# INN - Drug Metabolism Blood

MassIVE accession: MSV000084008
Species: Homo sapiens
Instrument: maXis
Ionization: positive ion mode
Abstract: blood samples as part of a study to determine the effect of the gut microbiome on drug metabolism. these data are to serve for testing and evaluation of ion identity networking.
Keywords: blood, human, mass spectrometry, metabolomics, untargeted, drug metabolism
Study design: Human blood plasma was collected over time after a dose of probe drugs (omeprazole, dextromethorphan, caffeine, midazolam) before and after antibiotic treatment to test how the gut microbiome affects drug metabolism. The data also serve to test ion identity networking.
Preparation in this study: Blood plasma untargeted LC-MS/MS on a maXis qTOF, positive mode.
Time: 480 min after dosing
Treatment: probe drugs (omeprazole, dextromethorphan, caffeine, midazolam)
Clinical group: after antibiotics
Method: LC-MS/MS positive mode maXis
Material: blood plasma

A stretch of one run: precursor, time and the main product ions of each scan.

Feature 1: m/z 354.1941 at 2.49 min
peak 120.081 / 999, peak 175.116 / 250, peak 293.010 / 250, peak 217.134 / 240, peak 321.669 / 225, peak 210.121 / 187, peak 254.162 / 179, peak 207.114 / 154, peak 348.189 / 145, peak 157.106 / 135, peak 305.160 / 133, peak 190.093 / 116, peak 237.144 / 116, peak 348.655 / 107, peak 295.019 / 105, peak 322.184 / 103, peak 271.168 / 80, peak 116.113 / 78

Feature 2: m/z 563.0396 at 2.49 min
peak 293.013 / 999, peak 294.016 / 140, peak 295.013 / 107, peak 478.953 / 107, peak 561.262 / 79, peak 541.772 / 73, peak 432.984 / 71, peak 523.008 / 60, peak 292.968 / 51, peak 191.044 / 47, peak 458.869 / 45, peak 489.959 / 45, peak 534.757 / 43, peak 326.978 / 41, peak 454.096 / 37, peak 411.843 / 34, peak 503.045 / 30

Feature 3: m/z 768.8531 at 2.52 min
peak 768.846 / 999, peak 759.840 / 180, peak 645.334 / 174, peak 445.245 / 129, peak 271.086 / 125, peak 442.168 / 113, peak 440.501 / 109, peak 175.114 / 97, peak 396.146 / 95, peak 574.308 / 93, peak 203.065 / 91, peak 461.183 / 89, peak 460.175 / 87, peak 758.397 / 87, peak 341.104 / 83, peak 647.333 / 79, peak 541.285 / 77, peak 470.260 / 73

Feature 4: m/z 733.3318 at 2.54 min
peak 733.330 / 999, peak 445.257 / 207, peak 187.067 / 136, peak 507.150 / 131, peak 646.336 / 112, peak 574.288 / 107, peak 616.910 / 105, peak 188.073 / 100, peak 359.119 / 100, peak 169.059 / 97, peak 257.096 / 95, peak 708.242 / 90, peak 215.114 / 88, peak 344.848 / 86, peak 401.146 / 83, peak 136.077 / 81, peak 300.136 / 81, peak 623.288 / 81

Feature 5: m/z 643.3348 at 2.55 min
peak 512.858 / 999, peak 520.738 / 954, peak 385.039 / 885, peak 324.171 / 840, peak 600.875 / 840, peak 643.331 / 840, peak 381.019 / 818, peak 513.790 / 749, peak 549.796 / 749, peak 577.289 / 726, peak 335.898 / 704, peak 501.981 / 704, peak 263.109 / 681, peak 454.863 / 681, peak 639.310 / 681, peak 321.911 / 659, peak 413.978 / 659, peak 641.497 / 613

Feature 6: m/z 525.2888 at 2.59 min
peak 525.286 / 999, peak 502.295 / 137, peak 414.190 / 86, peak 345.785 / 78, peak 457.977 / 78, peak 410.839 / 65, peak 182.056 / 62, peak 300.905 / 62, peak 318.804 / 62, peak 460.126 / 57, peak 325.095 / 54, peak 353.010 / 46, peak 404.059 / 46, peak 489.320 / 46

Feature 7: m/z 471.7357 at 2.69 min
peak 86.097 / 999, peak 132.101 / 691, peak 397.179 / 194, peak 349.154 / 179, peak 324.152 / 173, peak 270.125 / 170, peak 400.895 / 165, peak 288.000 / 144, peak 87.100 / 135, peak 278.147 / 126, peak 353.055 / 126, peak 166.059 / 109, peak 312.143 / 103, peak 421.126 / 94, peak 223.100 / 91, peak 279.121 / 85, peak 338.149 / 85, peak 404.827 / 85

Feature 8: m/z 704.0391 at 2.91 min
peak 644.010 / 999, peak 645.027 / 178, peak 643.891 / 109, peak 644.845 / 98, peak 643.937 / 87, peak 304.191 / 78, peak 530.308 / 71, peak 636.842 / 69, peak 601.829 / 62, peak 657.800 / 62, peak 106.027 / 60, peak 456.108 / 58, peak 104.051 / 56, peak 358.980 / 56, peak 666.104 / 56, peak 702.510 / 56, peak 602.960 / 53, peak 499.002 / 51

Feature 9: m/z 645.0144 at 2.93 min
peak 645.017 / 999, peak 545.360 / 628, peak 211.084 / 585, peak 490.020 / 557, peak 641.841 / 485, peak 480.964 / 471, peak 558.065 / 471, peak 583.068 / 471, peak 443.750 / 457, peak 328.843 / 442, peak 333.213 / 442, peak 174.952 / 428, peak 347.155 / 400, peak 464.779 / 400, peak 467.219 / 371, peak 523.409 / 371, peak 502.894 / 343, peak 386.750 / 328

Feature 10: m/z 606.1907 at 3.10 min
peak 417.111 / 999, peak 246.042 / 418, peak 228.032 / 317, peak 418.115 / 242, peak 264.052 / 87, peak 229.036 / 60, peak 247.045 / 47, peak 419.115 / 26

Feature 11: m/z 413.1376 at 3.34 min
peak 142.937 / 999, peak 323.151 / 113, peak 271.047 / 103, peak 216.913 / 97, peak 122.029 / 95, peak 372.091 / 95, peak 107.086 / 82, peak 176.116 / 82, peak 255.207 / 68, peak 288.985 / 60, peak 320.247 / 60, peak 340.268 / 58, peak 270.915 / 55, peak 160.953 / 53, peak 321.264 / 47

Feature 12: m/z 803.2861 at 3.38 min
peak 262.887 / 999, peak 533.082 / 259, peak 164.920 / 210, peak 786.360 / 210, peak 264.876 / 157, peak 695.214 / 140, peak 534.085 / 128, peak 280.901 / 122, peak 414.153 / 122, peak 535.076 / 122, peak 481.102 / 108, peak 152.140 / 105, peak 185.088 / 105, peak 718.972 / 102, peak 803.286 / 102, peak 546.650 / 99, peak 362.843 / 96, peak 446.825 / 96

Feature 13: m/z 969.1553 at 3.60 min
peak 138.053 / 999, peak 204.086 / 641, peak 366.135 / 563, peak 274.088 / 466, peak 186.072 / 402, peak 292.103 / 388, peak 120.080 / 381, peak 870.872 / 378, peak 960.479 / 375, peak 86.097 / 368, peak 168.059 / 327, peak 681.374 / 304, peak 126.055 / 300, peak 890.257 / 277, peak 921.732 / 270, peak 839.819 / 267, peak 416.218 / 257, peak 962.011 / 243

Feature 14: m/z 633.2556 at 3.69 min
peak 633.260 / 999, peak 299.136 / 681, peak 429.165 / 254, peak 427.154 / 155, peak 515.249 / 113, peak 281.132 / 105, peak 300.144 / 90, peak 301.126 / 83, peak 213.101 / 77, peak 399.162 / 72, peak 311.190 / 70, peak 317.153 / 70, peak 139.033 / 65, peak 517.976 / 63, peak 504.840 / 62, peak 409.146 / 59, peak 607.222 / 59, peak 167.065 / 54

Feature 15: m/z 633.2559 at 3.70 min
peak 633.254 / 999, peak 299.138 / 629, peak 255.117 / 101, peak 302.124 / 101, peak 326.147 / 84, peak 301.117 / 75, peak 281.129 / 74, peak 428.155 / 66, peak 272.143 / 59, peak 300.143 / 57, peak 571.243 / 57, peak 327.126 / 54, peak 287.150 / 53, peak 183.038 / 49, peak 353.013 / 48, peak 133.012 / 47, peak 189.162 / 47, peak 615.241 / 46

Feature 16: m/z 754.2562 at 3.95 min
peak 299.141 / 999, peak 584.266 / 720, peak 585.270 / 317, peak 286.131 / 315, peak 736.250 / 200, peak 450.122 / 190, peak 300.142 / 187, peak 517.451 / 159, peak 438.101 / 143, peak 411.947 / 127, peak 233.135 / 125, peak 159.089 / 120, peak 227.118 / 117, peak 143.057 / 99, peak 291.903 / 99, peak 623.258 / 96, peak 705.015 / 96, peak 439.115 / 94

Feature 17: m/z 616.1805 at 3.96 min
peak 616.185 / 999, peak 608.633 / 420, peak 426.433 / 380, peak 558.014 / 380, peak 540.022 / 370, peak 463.028 / 340, peak 556.975 / 340, peak 314.079 / 300, peak 316.165 / 300, peak 470.884 / 280, peak 241.127 / 270, peak 498.145 / 260, peak 311.250 / 250, peak 507.072 / 240, peak 313.152 / 230, peak 494.831 / 230, peak 394.728 / 220, peak 408.843 / 220

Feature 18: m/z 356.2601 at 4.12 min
peak 332.305 / 999, peak 356.260 / 859, peak 339.227 / 841, peak 331.293 / 806, peak 340.277 / 789, peak 175.114 / 771, peak 145.106 / 754, peak 189.157 / 666, peak 137.133 / 648, peak 157.099 / 631, peak 110.104 / 614, peak 124.120 / 561, peak 215.164 / 543, peak 295.217 / 543, peak 171.115 / 526, peak 247.169 / 526, peak 263.103 / 508, peak 340.236 / 508

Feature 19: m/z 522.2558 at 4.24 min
peak 481.235 / 999, peak 385.275 / 537, peak 482.232 / 433, peak 520.344 / 409, peak 522.259 / 359, peak 361.274 / 320, peak 463.215 / 256, peak 464.217 / 236, peak 104.107 / 226, peak 184.072 / 212, peak 333.344 / 207, peak 176.986 / 197, peak 129.070 / 187, peak 109.103 / 182, peak 386.283 / 182, peak 461.213 / 182, peak 465.212 / 182, peak 93.074 / 177

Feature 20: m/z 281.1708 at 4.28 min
peak 281.175 / 999, peak 223.130 / 594, peak 265.140 / 370, peak 224.133 / 167, peak 236.176 / 125, peak 149.132 / 112, peak 263.245 / 96, peak 271.122 / 96, peak 119.088 / 93, peak 252.899 / 71, peak 239.968 / 67, peak 221.175 / 61

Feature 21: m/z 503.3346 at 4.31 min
peak 503.331 / 999, peak 501.332 / 175, peak 484.270 / 171, peak 235.130 / 123, peak 417.190 / 117, peak 194.944 / 111, peak 216.059 / 111, peak 412.409 / 108, peak 342.188 / 105, peak 416.882 / 105, peak 190.089 / 102, peak 188.944 / 96, peak 201.157 / 96, peak 280.195 / 90, peak 223.171 / 87, peak 330.266 / 87, peak 462.233 / 87, peak 468.799 / 87

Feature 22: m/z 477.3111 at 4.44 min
peak 339.287 / 999, peak 477.313 / 543, peak 216.062 / 249, peak 289.176 / 209, peak 307.185 / 154, peak 241.154 / 107, peak 254.208 / 102, peak 459.315 / 93, peak 242.098 / 91, peak 375.187 / 85, peak 269.190 / 78, peak 290.190 / 76, peak 390.981 / 76, peak 80.945 / 73, peak 125.132 / 67, peak 329.170 / 67, peak 433.191 / 67, peak 201.127 / 65

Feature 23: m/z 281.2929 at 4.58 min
peak 281.294 / 999, peak 245.235 / 148, peak 121.069 / 102, peak 263.168 / 102, peak 263.233 / 89, peak 221.117 / 86, peak 97.097 / 77, peak 239.869 / 77, peak 153.164 / 74, peak 240.271 / 62

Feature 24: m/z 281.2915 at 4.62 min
peak 281.294 / 999, peak 97.103 / 180, peak 261.168 / 113, peak 99.041 / 104, peak 233.938 / 98, peak 234.191 / 95, peak 123.041 / 82, peak 243.132 / 52

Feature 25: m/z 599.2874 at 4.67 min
peak 313.154 / 999, peak 341.305 / 212, peak 261.947 / 151, peak 283.317 / 148, peak 303.115 / 132, peak 144.936 / 123, peak 285.157 / 123, peak 525.299 / 117, peak 584.393 / 117, peak 217.997 / 108, peak 554.372 / 108, peak 219.006 / 105, peak 583.211 / 101, peak 83.021 / 98, peak 285.089 / 98, peak 429.059 / 89, peak 580.419 / 86, peak 213.219 / 83

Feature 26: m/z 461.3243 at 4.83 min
peak 461.324 / 999, peak 459.306 / 429, peak 427.327 / 188, peak 447.343 / 183, peak 275.193 / 151, peak 225.129 / 138, peak 445.331 / 135, peak 317.188 / 123, peak 443.305 / 115, peak 205.198 / 103, peak 425.305 / 103, peak 241.189 / 100, peak 424.242 / 98, peak 415.225 / 93, peak 458.813 / 93, peak 159.119 / 90, peak 343.224 / 90, peak 409.307 / 90

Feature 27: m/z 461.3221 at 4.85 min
peak 461.327 / 999, peak 427.326 / 167, peak 409.319 / 152, peak 457.228 / 149, peak 303.282 / 142, peak 147.114 / 131, peak 459.325 / 124, peak 303.229 / 121, peak 421.193 / 119, peak 345.190 / 104, peak 383.291 / 104, peak 401.346 / 104, peak 200.046 / 101, peak 337.232 / 101, peak 349.229 / 101, peak 85.065 / 96, peak 306.250 / 96, peak 373.112 / 96

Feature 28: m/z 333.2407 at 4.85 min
peak 333.242 / 999, peak 217.126 / 639, peak 241.283 / 520, peak 97.101 / 466, peak 205.196 / 440, peak 237.880 / 386, peak 240.267 / 373, peak 292.875 / 360, peak 175.999 / 346, peak 189.004 / 306

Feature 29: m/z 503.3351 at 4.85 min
peak 503.333 / 999, peak 501.323 / 173, peak 459.196 / 103, peak 319.217 / 90, peak 283.187 / 73, peak 469.299 / 62, peak 337.234 / 61, peak 371.255 / 61, peak 299.260 / 59, peak 371.305 / 55, peak 208.972 / 51, peak 421.367 / 50, peak 469.337 / 50, peak 166.997 / 48, peak 289.182 / 48, peak 297.114 / 48, peak 96.089 / 46, peak 429.344 / 46

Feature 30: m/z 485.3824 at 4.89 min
peak 431.353 / 999, peak 449.371 / 713, peak 413.345 / 602, peak 319.264 / 448, peak 331.268 / 441, peak 307.230 / 397, peak 432.359 / 382, peak 135.116 / 367, peak 317.240 / 367, peak 163.144 / 360, peak 279.230 / 360, peak 83.082 / 353, peak 271.263 / 338, peak 482.354 / 331, peak 99.080 / 316, peak 291.223 / 316, peak 467.377 / 309, peak 232.214 / 294

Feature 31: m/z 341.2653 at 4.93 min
peak 341.267 / 999, peak 283.132 / 110, peak 279.215 / 97, peak 327.662 / 94, peak 303.225 / 88, peak 323.291 / 82, peak 226.167 / 76, peak 269.191 / 73, peak 272.861 / 70, peak 281.253 / 61

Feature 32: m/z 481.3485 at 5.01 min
peak 481.350 / 999, peak 339.250 / 122, peak 291.231 / 103, peak 479.337 / 73, peak 449.357 / 62, peak 465.355 / 57, peak 467.373 / 54, peak 447.347 / 53, peak 340.250 / 52, peak 431.344 / 43, peak 321.230 / 40, peak 445.335 / 39, peak 337.233 / 35, peak 149.130 / 31, peak 319.270 / 31, peak 461.311 / 30, peak 413.342 / 29, peak 405.335 / 29

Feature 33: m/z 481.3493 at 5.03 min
peak 481.352 / 999, peak 479.338 / 181, peak 339.256 / 164, peak 413.346 / 78, peak 340.254 / 61, peak 449.363 / 61, peak 467.373 / 61, peak 215.183 / 59, peak 293.209 / 54, peak 447.353 / 54, peak 280.220 / 47, peak 337.237 / 44, peak 158.968 / 41, peak 479.239 / 40, peak 415.370 / 39, peak 465.361 / 38, peak 262.145 / 36, peak 291.227 / 34

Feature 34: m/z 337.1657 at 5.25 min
peak 337.164 / 999, peak 225.042 / 291, peak 211.028 / 233, peak 185.012 / 213, peak 181.025 / 168, peak 203.022 / 164, peak 239.056 / 157, peak 227.032 / 155, peak 279.085 / 146, peak 335.151 / 134, peak 181.048 / 131, peak 170.992 / 125, peak 215.014 / 118, peak 165.021 / 114, peak 167.010 / 112, peak 227.086 / 108, peak 226.043 / 105, peak 189.003 / 99

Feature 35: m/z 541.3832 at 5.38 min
peak 541.386 / 999, peak 521.419 / 487, peak 503.411 / 419, peak 522.423 / 250, peak 504.414 / 129, peak 539.358 / 122, peak 129.055 / 118, peak 135.079 / 113, peak 538.426 / 105, peak 391.358 / 96, peak 260.131 / 82, peak 343.262 / 78, peak 379.284 / 75, peak 97.105 / 74, peak 407.328 / 65, peak 457.329 / 64, peak 95.085 / 62, peak 539.412 / 62

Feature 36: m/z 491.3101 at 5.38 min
peak 489.353 / 999, peak 491.309 / 482, peak 269.146 / 346, peak 475.378 / 346, peak 439.357 / 334, peak 279.232 / 178, peak 488.326 / 173, peak 457.364 / 151, peak 428.356 / 144, peak 416.365 / 127, peak 473.357 / 115, peak 350.314 / 112, peak 291.234 / 107, peak 161.129 / 102, peak 369.277 / 100, peak 109.103 / 97, peak 211.065 / 97, peak 299.243 / 95

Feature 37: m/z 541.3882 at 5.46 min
peak 541.388 / 999, peak 539.371 / 694, peak 538.417 / 364, peak 521.418 / 148, peak 503.406 / 112, peak 299.255 / 107, peak 281.250 / 82, peak 485.403 / 69, peak 340.254 / 64, peak 522.432 / 57, peak 538.349 / 53, peak 111.043 / 51, peak 189.164 / 51, peak 523.433 / 50, peak 97.103 / 48, peak 207.175 / 46, peak 345.271 / 45, peak 505.417 / 43

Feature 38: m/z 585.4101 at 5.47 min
peak 361.227 / 999, peak 585.410 / 952, peak 362.233 / 314, peak 583.394 / 270, peak 253.224 / 138, peak 299.141 / 107, peak 476.349 / 89, peak 529.423 / 88, peak 582.375 / 86, peak 279.224 / 84, peak 583.357 / 84, peak 309.200 / 77, peak 285.812 / 75, peak 247.127 / 74, peak 567.388 / 74, peak 565.449 / 72, peak 89.062 / 68, peak 163.018 / 65

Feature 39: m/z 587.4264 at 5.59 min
peak 587.427 / 999, peak 573.446 / 172, peak 585.419 / 148, peak 305.171 / 129, peak 243.212 / 122, peak 171.102 / 116, peak 568.237 / 107, peak 361.231 / 99, peak 555.431 / 94, peak 211.074 / 92, peak 135.115 / 82, peak 260.205 / 82, peak 507.278 / 80, peak 279.230 / 79, peak 149.137 / 75, peak 291.268 / 75, peak 314.141 / 75, peak 281.288 / 73

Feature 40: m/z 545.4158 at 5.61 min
peak 545.420 / 999, peak 543.401 / 846, peak 506.442 / 190, peak 529.413 / 172, peak 531.447 / 157, peak 245.224 / 153, peak 511.405 / 134, peak 542.395 / 118, peak 291.223 / 114, peak 485.409 / 105, peak 251.189 / 101, peak 410.328 / 95, peak 265.189 / 88, peak 316.241 / 88, peak 306.254 / 86, peak 507.293 / 86, peak 117.089 / 82, peak 175.142 / 82

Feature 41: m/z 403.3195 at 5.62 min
peak 403.317 / 999, peak 81.073 / 89, peak 322.281 / 75, peak 305.245 / 73, peak 323.977 / 67, peak 189.165 / 63, peak 360.343 / 63, peak 360.807 / 61, peak 387.015 / 61, peak 161.124 / 59, peak 257.175 / 59, peak 376.051 / 57, peak 184.069 / 55, peak 175.145 / 50, peak 179.064 / 50, peak 385.328 / 50, peak 296.284 / 46, peak 387.337 / 46

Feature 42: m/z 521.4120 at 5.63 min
peak 503.405 / 999, peak 501.397 / 391, peak 505.426 / 371, peak 487.416 / 264, peak 205.194 / 232, peak 521.411 / 230, peak 148.124 / 203, peak 405.308 / 201, peak 469.397 / 197, peak 519.396 / 194, peak 443.387 / 183, peak 488.420 / 165, peak 519.445 / 161, peak 123.115 / 159, peak 391.353 / 159, peak 506.427 / 159, peak 518.380 / 154, peak 361.299 / 152

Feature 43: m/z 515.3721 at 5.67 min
peak 247.166 / 999, peak 273.180 / 929, peak 265.179 / 734, peak 237.146 / 718, peak 515.376 / 694, peak 291.202 / 402, peak 266.177 / 322, peak 512.350 / 305, peak 283.264 / 288, peak 513.357 / 285, peak 101.074 / 265, peak 513.238 / 248, peak 137.127 / 205, peak 239.165 / 205, peak 292.198 / 178, peak 115.970 / 174, peak 80.953 / 168, peak 274.185 / 151

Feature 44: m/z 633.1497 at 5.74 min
peak 633.150 / 999, peak 373.098 / 174, peak 357.067 / 96, peak 356.071 / 52, peak 337.161 / 51, peak 374.097 / 46, peak 223.064 / 42, peak 371.115 / 41, peak 335.156 / 41, peak 509.272 / 32, peak 573.448 / 30, peak 446.118 / 30, peak 631.469 / 30, peak 335.223 / 29, peak 224.065 / 28, peak 447.118 / 28, peak 361.018 / 28, peak 473.357 / 27

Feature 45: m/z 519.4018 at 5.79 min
peak 239.161 / 999, peak 519.402 / 928, peak 517.384 / 216, peak 237.142 / 113, peak 303.230 / 109, peak 240.162 / 81, peak 377.264 / 68, peak 503.421 / 50, peak 304.233 / 47, peak 505.414 / 46, peak 241.168 / 42, peak 239.117 / 32, peak 487.398 / 27, peak 378.265 / 27, peak 220.139 / 24, peak 295.220 / 23, peak 355.268 / 23, peak 97.066 / 22

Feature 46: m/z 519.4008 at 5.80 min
peak 239.162 / 999, peak 519.401 / 849, peak 303.231 / 294, peak 517.388 / 117, peak 503.412 / 70, peak 237.146 / 68, peak 240.164 / 68, peak 505.424 / 55, peak 469.415 / 54, peak 389.337 / 39, peak 377.268 / 37, peak 304.230 / 36, peak 460.419 / 36, peak 241.168 / 29, peak 124.037 / 26, peak 179.104 / 26, peak 506.449 / 26, peak 257.175 / 25

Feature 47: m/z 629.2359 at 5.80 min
peak 331.101 / 999, peak 629.234 / 527, peak 343.101 / 454, peak 627.258 / 179, peak 332.102 / 177, peak 391.209 / 154, peak 344.109 / 136, peak 285.004 / 132, peak 117.037 / 114, peak 358.143 / 104, peak 315.187 / 100, peak 255.063 / 98, peak 277.142 / 93, peak 341.022 / 93, peak 613.360 / 93, peak 425.203 / 89, peak 535.302 / 89, peak 627.146 / 86

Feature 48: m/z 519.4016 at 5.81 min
peak 519.399 / 999, peak 239.161 / 833, peak 503.409 / 177, peak 505.429 / 152, peak 303.223 / 147, peak 517.396 / 133, peak 161.132 / 97, peak 240.162 / 84, peak 404.368 / 81, peak 193.191 / 77, peak 263.231 / 65, peak 245.147 / 63, peak 189.173 / 57, peak 469.430 / 57, peak 237.148 / 56, peak 255.215 / 56, peak 504.411 / 56, peak 175.150 / 51

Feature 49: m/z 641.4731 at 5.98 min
peak 641.465 / 999, peak 361.230 / 755, peak 639.454 / 372, peak 101.070 / 128, peak 227.053 / 123, peak 357.206 / 118, peak 639.294 / 118, peak 560.339 / 109, peak 638.436 / 104, peak 325.198 / 102, peak 431.275 / 95, peak 601.461 / 95, peak 163.147 / 78, peak 198.990 / 78, peak 253.069 / 78, peak 215.013 / 76, peak 311.298 / 71, peak 312.254 / 71

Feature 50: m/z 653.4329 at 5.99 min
peak 391.198 / 999, peak 373.183 / 324, peak 653.436 / 278, peak 371.172 / 174, peak 619.433 / 122, peak 650.477 / 120, peak 651.405 / 120, peak 392.203 / 117, peak 615.396 / 117, peak 299.262 / 115, peak 393.181 / 115, peak 637.476 / 92, peak 319.192 / 85, peak 399.254 / 80, peak 185.015 / 78, peak 394.195 / 76, peak 603.169 / 76, peak 371.854 / 74

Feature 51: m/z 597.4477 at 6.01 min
peak 597.446 / 999, peak 279.236 / 552, peak 561.488 / 503, peak 301.217 / 425, peak 319.224 / 417, peak 579.493 / 411, peak 299.257 / 379, peak 263.235 / 279, peak 558.424 / 241, peak 281.249 / 225, peak 297.244 / 225, peak 580.493 / 206, peak 185.118 / 203, peak 595.487 / 203, peak 171.102 / 192, peak 562.487 / 192, peak 161.137 / 181, peak 595.418 / 176

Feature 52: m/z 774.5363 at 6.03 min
peak 184.072 / 999, peak 772.530 / 455, peak 635.535 / 177, peak 387.284 / 128, peak 385.271 / 111, peak 729.483 / 110, peak 390.279 / 72, peak 164.006 / 55, peak 388.286 / 51, peak 631.508 / 49, peak 637.546 / 48, peak 633.515 / 45, peak 730.488 / 42, peak 591.579 / 41, peak 772.152 / 41, peak 435.390 / 38, peak 135.118 / 37, peak 411.101 / 37

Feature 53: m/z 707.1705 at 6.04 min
peak 707.171 / 999, peak 371.098 / 90, peak 184.077 / 86, peak 355.072 / 46, peak 506.109 / 46, peak 223.065 / 45, peak 299.053 / 43, peak 704.393 / 37, peak 373.101 / 36, peak 266.994 / 32, peak 281.050 / 32, peak 631.431 / 32, peak 243.145 / 31, peak 372.099 / 30, peak 317.210 / 30, peak 619.490 / 29, peak 311.884 / 27, peak 704.520 / 26

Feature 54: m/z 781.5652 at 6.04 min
peak 184.073 / 999, peak 781.559 / 206, peak 185.074 / 57

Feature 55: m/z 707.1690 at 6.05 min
peak 707.171 / 999, peak 357.067 / 73, peak 373.101 / 59, peak 371.099 / 51, peak 447.117 / 45, peak 372.103 / 43, peak 449.117 / 39, peak 355.068 / 35, peak 299.066 / 29, peak 343.017 / 28, peak 185.083 / 28, peak 223.062 / 27, peak 283.047 / 22, peak 297.090 / 22, peak 431.104 / 21, peak 705.584 / 21, peak 301.058 / 20, peak 341.029 / 19

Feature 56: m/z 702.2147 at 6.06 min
peak 355.070 / 999, peak 371.097 / 918, peak 223.061 / 494, peak 429.092 / 482, peak 445.118 / 453, peak 356.074 / 442, peak 357.065 / 440, peak 359.030 / 435, peak 184.072 / 406, peak 341.017 / 322, peak 372.097 / 290, peak 285.008 / 274, peak 224.067 / 254, peak 281.049 / 245, peak 446.124 / 222, peak 297.083 / 211, peak 300.060 / 174, peak 430.095 / 170

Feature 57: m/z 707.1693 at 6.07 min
peak 707.174 / 999, peak 705.529 / 103, peak 371.101 / 102, peak 356.073 / 74, peak 285.005 / 68, peak 355.080 / 61, peak 430.090 / 55, peak 358.062 / 53, peak 223.061 / 52, peak 429.082 / 52, peak 357.066 / 50, peak 184.070 / 48, peak 447.112 / 43, peak 129.973 / 42, peak 225.044 / 37, peak 381.264 / 35, peak 428.389 / 35, peak 288.002 / 35

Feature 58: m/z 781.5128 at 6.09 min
peak 184.072 / 999, peak 185.075 / 47

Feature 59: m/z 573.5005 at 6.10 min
peak 573.496 / 999, peak 559.475 / 230, peak 119.084 / 210, peak 571.423 / 120, peak 571.370 / 118, peak 555.450 / 114, peak 419.387 / 110, peak 280.225 / 106, peak 361.758 / 106, peak 557.459 / 91, peak 570.306 / 91, peak 244.225 / 83, peak 133.084 / 79, peak 551.314 / 79, peak 123.114 / 77, peak 539.438 / 77, peak 167.141 / 75, peak 542.465 / 75

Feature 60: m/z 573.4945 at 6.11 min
peak 573.493 / 999, peak 95.086 / 243, peak 539.450 / 239, peak 541.467 / 230, peak 571.426 / 230, peak 449.357 / 211, peak 559.463 / 191, peak 558.460 / 182, peak 209.187 / 144, peak 453.738 / 144, peak 369.269 / 137, peak 238.034 / 131, peak 389.381 / 128, peak 280.234 / 121, peak 300.262 / 121, peak 571.374 / 115, peak 245.224 / 112, peak 405.379 / 112

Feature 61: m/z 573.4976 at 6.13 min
peak 573.495 / 999, peak 279.232 / 115, peak 241.117 / 111, peak 438.940 / 111, peak 419.387 / 101, peak 82.949 / 94, peak 404.369 / 94, peak 571.371 / 94, peak 213.015 / 92, peak 236.210 / 92, peak 425.350 / 92, peak 469.029 / 92, peak 95.083 / 90, peak 300.256 / 90, peak 200.951 / 87, peak 370.002 / 87, peak 400.936 / 87, peak 321.236 / 82

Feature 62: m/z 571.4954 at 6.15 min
peak 511.433 / 999, peak 269.208 / 848, peak 299.263 / 811, peak 273.174 / 735, peak 293.207 / 716, peak 137.131 / 698, peak 557.461 / 698, peak 569.406 / 679, peak 568.470 / 659, peak 568.571 / 622, peak 568.304 / 603, peak 125.029 / 584, peak 230.077 / 584, peak 90.976 / 565, peak 197.133 / 565, peak 287.219 / 565, peak 284.262 / 528, peak 533.147 / 528

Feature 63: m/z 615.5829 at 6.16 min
peak 615.591 / 999, peak 559.516 / 455, peak 341.202 / 226, peak 339.249 / 190, peak 553.323 / 186, peak 613.430 / 158, peak 331.111 / 143, peak 185.129 / 132, peak 280.232 / 132, peak 303.231 / 132, peak 487.225 / 132, peak 436.978 / 129, peak 277.214 / 122, peak 341.728 / 122, peak 515.471 / 122, peak 335.224 / 118, peak 455.983 / 118, peak 193.119 / 115

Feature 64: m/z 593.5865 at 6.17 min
peak 591.458 / 999, peak 593.592 / 963, peak 327.335 / 763, peak 310.308 / 696, peak 339.244 / 399, peak 591.381 / 374, peak 299.250 / 333, peak 531.487 / 292, peak 309.326 / 261, peak 590.463 / 251, peak 263.237 / 231, peak 95.086 / 215, peak 575.503 / 210, peak 538.221 / 205, peak 141.123 / 200, peak 320.932 / 200, peak 455.314 / 200, peak 88.050 / 184

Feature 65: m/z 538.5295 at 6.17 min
peak 282.277 / 999, peak 299.304 / 461, peak 281.295 / 205, peak 283.282 / 100, peak 300.309 / 67, peak 310.308 / 36, peak 489.821 / 27, peak 519.547 / 20

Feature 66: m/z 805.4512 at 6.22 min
peak 184.073 / 999, peak 802.536 / 324, peak 803.526 / 124, peak 619.462 / 84, peak 299.136 / 80, peak 86.097 / 56, peak 744.459 / 55, peak 743.464 / 47, peak 620.464 / 43, peak 595.772 / 39, peak 619.939 / 34, peak 659.443 / 34, peak 599.572 / 33, peak 788.455 / 33, peak 150.935 / 31, peak 745.471 / 30, peak 441.229 / 29, peak 444.203 / 29

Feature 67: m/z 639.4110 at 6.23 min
peak 603.439 / 999, peak 324.202 / 312, peak 637.430 / 306, peak 361.237 / 279, peak 604.441 / 273, peak 639.416 / 151, peak 198.857 / 138, peak 325.207 / 135, peak 339.178 / 125, peak 359.216 / 118, peak 351.236 / 115, peak 596.486 / 108, peak 619.488 / 108, peak 582.463 / 102, peak 605.439 / 99, peak 503.423 / 95, peak 602.431 / 95, peak 410.693 / 92

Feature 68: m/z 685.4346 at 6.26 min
peak 685.437 / 999, peak 683.389 / 62, peak 184.075 / 56, peak 625.422 / 50, peak 683.442 / 39, peak 352.807 / 36, peak 187.988 / 33, peak 682.379 / 32, peak 614.402 / 30, peak 295.129 / 29, peak 302.023 / 29, peak 485.396 / 29, peak 509.318 / 26, peak 260.817 / 24, peak 626.370 / 24, peak 353.183 / 23, peak 541.953 / 23, peak 553.745 / 23

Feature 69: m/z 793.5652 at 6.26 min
peak 651.534 / 999, peak 652.540 / 405, peak 653.539 / 125, peak 341.303 / 54, peak 791.545 / 50, peak 342.306 / 35, peak 518.515 / 34, peak 628.563 / 33, peak 310.323 / 29, peak 137.142 / 26, peak 598.592 / 24, peak 184.072 / 23, peak 649.574 / 23, peak 129.068 / 21, peak 367.260 / 21, peak 496.155 / 21, peak 607.442 / 21, peak 616.610 / 20

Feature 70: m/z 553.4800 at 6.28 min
peak 550.628 / 999, peak 551.627 / 582, peak 124.124 / 142, peak 517.458 / 84, peak 551.355 / 79, peak 489.459 / 73, peak 485.010 / 67, peak 501.340 / 67, peak 283.162 / 61, peak 535.469 / 59, peak 266.852 / 58, peak 282.279 / 58, peak 334.344 / 56, peak 209.155 / 53, peak 329.320 / 52, peak 395.255 / 50, peak 498.434 / 49, peak 123.116 / 44

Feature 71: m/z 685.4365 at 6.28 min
peak 685.436 / 999, peak 317.170 / 14, peak 268.959 / 13, peak 471.163 / 13, peak 625.446 / 13, peak 683.367 / 13, peak 244.164 / 12, peak 598.450 / 12, peak 398.815 / 12, peak 341.305 / 12, peak 619.509 / 11, peak 623.500 / 11, peak 344.975 / 11, peak 128.953 / 11, peak 373.245 / 11, peak 550.943 / 11, peak 123.064 / 10, peak 184.073 / 10

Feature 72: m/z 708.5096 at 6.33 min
peak 663.452 / 999, peak 495.262 / 512, peak 708.517 / 406, peak 664.448 / 380, peak 607.391 / 364, peak 439.200 / 272, peak 608.395 / 146, peak 551.328 / 142, peak 185.074 / 128, peak 496.268 / 118, peak 665.444 / 116, peak 705.584 / 108, peak 523.447 / 104, peak 552.350 / 96, peak 201.034 / 92, peak 268.997 / 92, peak 706.406 / 84, peak 581.457 / 80

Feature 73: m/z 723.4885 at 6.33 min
peak 685.436 / 999, peak 686.438 / 278, peak 663.452 / 114, peak 607.395 / 65, peak 585.523 / 59, peak 687.446 / 52, peak 608.391 / 45, peak 551.329 / 35, peak 664.456 / 35, peak 495.259 / 31

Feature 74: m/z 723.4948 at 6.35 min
peak 685.436 / 999, peak 686.438 / 365, peak 663.452 / 154, peak 607.394 / 75, peak 687.444 / 65, peak 664.451 / 49, peak 551.325 / 48, peak 495.259 / 42, peak 585.523 / 31, peak 608.394 / 29, peak 586.527 / 26, peak 665.458 / 21
